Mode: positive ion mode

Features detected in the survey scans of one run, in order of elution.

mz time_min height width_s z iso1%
430.151 2.20 3.4e3 2 - -
634.304 2.20 3.1e3 2 - -
505.006 2.20 2.8e3 2 - -
336.630 2.21 4.1e3 2 - -
277.771 2.21 2.6e3 2 - -
504.757 2.21 2.6e3 2 2 69
275.990 2.21 2.6e3 4 - -
456.901 2.21 1.1e4 2 3 66
239.966 2.21 7.7e3 13 - -
296.662 2.21 3.1e3 2 - -
257.502 2.21 2.9e3 2 - -
397.965 2.22 3.8e3 2 - -
402.187 2.22 3.2e3 2 2 43
530.284 2.22 2.7e3 2 3 72
195.063 2.22 4.3e3 2 - -
173.080 2.22 4.2e3 2 - -
405.678 2.22 3.6e3 2 - -
365.479 2.22 3.5e3 2 - -
529.240 2.22 2.9e3 3 - -
398.217 2.22 2.5e3 2 - -
247.128 2.22 2.4e3 2 - -
297.170 2.23 1.0e4 3 2 36
254.135 2.23 7.4e3 2 - -
751.416 2.23 2.9e3 2 - -
329.940 2.23 2.8e3 2 - -
762.417 2.23 2.7e3 2 2 83
729.412 2.23 1.5e4 2 1 34
630.343 2.23 7.2e3 2 1 27
452.684 2.23 5.8e3 2 2 43
256.459 2.23 5.6e3 2 3 50
356.209 2.23 4.7e3 3 2 38
395.176 2.23 3.2e3 2 - -
560.276 2.23 3.0e3 3 2 65
522.256 2.23 3.0e3 3 - -
213.162 2.23 3.0e3 3 - -
438.637 2.23 2.7e3 3 2 57
430.231 2.23 2.5e3 2 - -
388.151 2.23 2.5e3 2 - -
368.718 2.23 2.4e3 2 - -
860.397 2.24 9.2e3 2 1 44
376.207 2.24 8.8e3 3 2 42
460.665 2.24 4.7e3 2 2 36
294.796 2.24 4.2e3 3 3 62
457.662 2.24 2.9e3 2 - -
573.288 2.24 2.5e3 2 - -
380.229 2.24 2.5e3 3 - -
436.229 2.24 2.4e3 2 - -
427.546 2.24 5.6e3 3 3 64
299.887 2.24 3.5e3 3 - -
271.920 2.24 3.2e3 5 - -
492.163 2.24 2.8e3 2 2 49
613.772 2.25 1.5e4 3 2 55
664.247 2.25 1.4e4 3 2 58
629.745 2.25 8.1e3 3 1 42
703.728 2.25 5.5e3 3 2 58
400.185 2.25 4.9e3 2 3 72
602.781 2.25 4.7e3 2 2 45
403.485 2.25 4.1e3 3 - -
650.218 2.25 3.8e3 3 2 89
304.385 2.25 3.7e3 2 - -
672.231 2.25 3.3e3 2 2 55
640.812 2.25 3.1e3 2 2 53
626.735 2.25 3.0e3 2 - -
656.259 2.25 2.9e3 2 2 69
570.711 2.25 2.9e3 3 2 53
658.227 2.25 2.5e3 2 2 65
590.286 2.26 6.7e3 2 - -
392.863 2.26 4.5e3 3 - -
435.251 2.26 4.1e3 2 - -
435.049 2.26 3.9e3 2 - -
543.806 2.26 3.5e3 2 - -
418.158 2.26 3.5e3 2 3 72
543.553 2.26 2.7e3 2 2 77
586.339 2.26 1.1e4 2 2 60
480.260 2.26 4.6e3 2 2 51
266.648 2.26 4.4e3 2 - -
532.284 2.26 3.3e3 2 - -
536.802 2.26 3.1e3 1 - -
393.235 2.26 3.0e3 1 2 40
605.310 2.26 2.7e3 2 2 70
139.988 2.27 4.3e3 48 - -
320.078 2.27 3.9e3 5 - -
404.213 2.27 3.0e3 2 3 51
318.176 2.27 8.8e3 2 2 28
229.152 2.27 6.3e3 3 - -
330.207 2.27 3.4e3 2 2 44
715.831 2.28 1.4e4 2 2 71
373.724 2.28 1.3e4 2 2 38
704.838 2.28 1.0e4 2 2 75
136.062 2.28 8.3e3 6 - -
432.716 2.28 6.7e3 2 2 41
476.760 2.28 6.6e3 2 2 44
618.378 2.28 6.1e3 2 1 28
418.264 2.28 5.9e3 2 - -
482.881 2.28 5.6e3 3 3 77
328.668 2.28 5.4e3 2 2 32
392.701 2.28 4.1e3 3 - -
766.299 2.28 3.9e3 3 2 82
362.668 2.28 3.3e3 2 - -
390.889 2.28 2.7e3 3 - -
263.928 2.28 2.5e3 7 - -
484.885 2.28 9.8e3 2 3 76
726.823 2.28 8.9e3 2 2 76
362.411 2.28 4.8e3 2 2 45
723.811 2.28 3.1e3 2 2 81
492.212 2.28 2.9e3 3 3 66
241.999 2.28 2.9e3 3 - -
434.902 2.28 2.8e3 2 - -
734.803 2.28 2.6e3 2 2 62
407.192 2.29 9.4e3 2 - -
357.641 2.29 5.5e3 2 - -
417.704 2.29 5.3e3 2 - -
419.888 2.29 3.4e3 3 3 64
286.175 2.29 3.1e3 2 - -
239.966 2.29 7.9e3 2 - -
556.601 2.29 5.3e3 2 3 84
676.323 2.29 5.2e3 2 1 32
815.422 2.29 4.7e3 2 2 108
327.169 2.29 4.6e3 2 2 32
417.955 2.29 4.0e3 2 - -
366.719 2.29 3.7e3 3 - -
615.380 2.29 3.2e3 2 - -
340.684 2.30 7.0e3 4 2 40
446.262 2.30 3.9e3 7 - -
201.109 2.30 3.5e3 2 - -
359.655 2.30 2.5e3 4 - -
437.174 2.30 3.3e3 2 - -
492.984 2.30 3.3e3 2 2 64
493.239 2.30 3.3e3 6 - -
392.956 2.30 2.4e3 2 - -
594.826 2.31 1.2e4 2 2 60
409.537 2.31 8.6e3 2 3 80
456.770 2.31 6.9e3 2 2 48
230.141 2.31 4.7e3 6 - -
341.860 2.31 4.3e3 2 3 57
408.245 2.31 3.8e3 2 2 50
613.801 2.31 3.6e3 2 - -
353.218 2.31 3.5e3 4 - -
304.853 2.31 3.5e3 3 3 59
711.329 2.31 3.4e3 2 2 65
307.404 2.31 3.2e3 2 - -
298.671 2.31 3.1e3 2 - -
422.185 2.31 3.0e3 2 3 63
502.267 2.31 2.7e3 2 - -
361.889 2.31 6.0e3 3 3 71
569.315 2.31 3.0e3 2 - -
360.019 2.31 2.7e3 4 - -
498.256 2.31 2.5e3 2 3 65
304.150 2.31 2.5e3 2 - -
334.173 2.32 6.1e3 2 2 39
323.199 2.32 4.2e3 2 2 38
496.488 2.32 2.6e3 2 2 61
542.328 2.32 2.5e3 2 2 57
391.568 2.32 2.5e3 2 - -
496.737 2.32 2.5e3 2 - -
325.531 2.32 9.8e3 2 3 60
236.070 2.32 4.3e3 4 - -
569.070 2.32 2.6e3 2 2 99
438.630 2.32 2.5e3 2 - -
673.818 2.32 2.4e3 3 2 73
634.340 2.33 1.0e4 3 2 76
601.368 2.33 5.5e3 2 2 65
623.346 2.33 5.2e3 3 2 79
439.724 2.33 4.8e3 2 2 51
612.358 2.33 3.9e3 3 2 68
676.826 2.33 3.2e3 3 2 69
346.221 2.33 8.1e3 2 - -
435.238 2.33 5.0e3 3 2 45
373.005 2.33 2.8e3 3 - -
351.711 2.33 2.8e3 2 - -
159.092 2.34 5.8e3 2 - -
132.081 2.34 4.9e3 2 - -
457.754 2.34 4.5e3 3 - -
306.039 2.34 3.4e3 2 - -
449.703 2.34 3.1e3 2 - -
493.044 2.34 2.6e3 3 - -
300.136 2.34 2.5e3 1 - -
302.193 2.34 2.4e3 3 - -
205.097 2.34 1.4e4 2 1 14
178.134 2.34 1.3e4 2 1 11
170.060 2.34 8.5e3 2 - -
289.049 2.34 8.0e3 2 - -
117.058 2.34 4.7e3 2 - -
115.055 2.34 3.7e3 2 - -
227.081 2.34 3.5e3 2 - -
142.065 2.34 2.9e3 2 - -
302.079 2.34 2.6e3 4 - -
487.564 2.34 2.4e3 2 - -
815.331 2.35 4.0e3 2 - -
643.270 2.35 2.5e3 2 2 62
509.781 2.35 3.6e3 3 - -
708.356 2.35 3.3e3 2 - -
340.193 2.35 3.2e3 2 3 54
387.557 2.35 2.5e3 3 3 68
369.202 2.36 4.9e3 3 3 68
708.105 2.36 3.3e3 2 2 87
501.737 2.36 3.1e3 4 2 40
501.490 2.36 2.8e3 4 2 84
424.716 2.36 2.6e3 2 2 48
274.588 2.37 1.4e4 3 - -
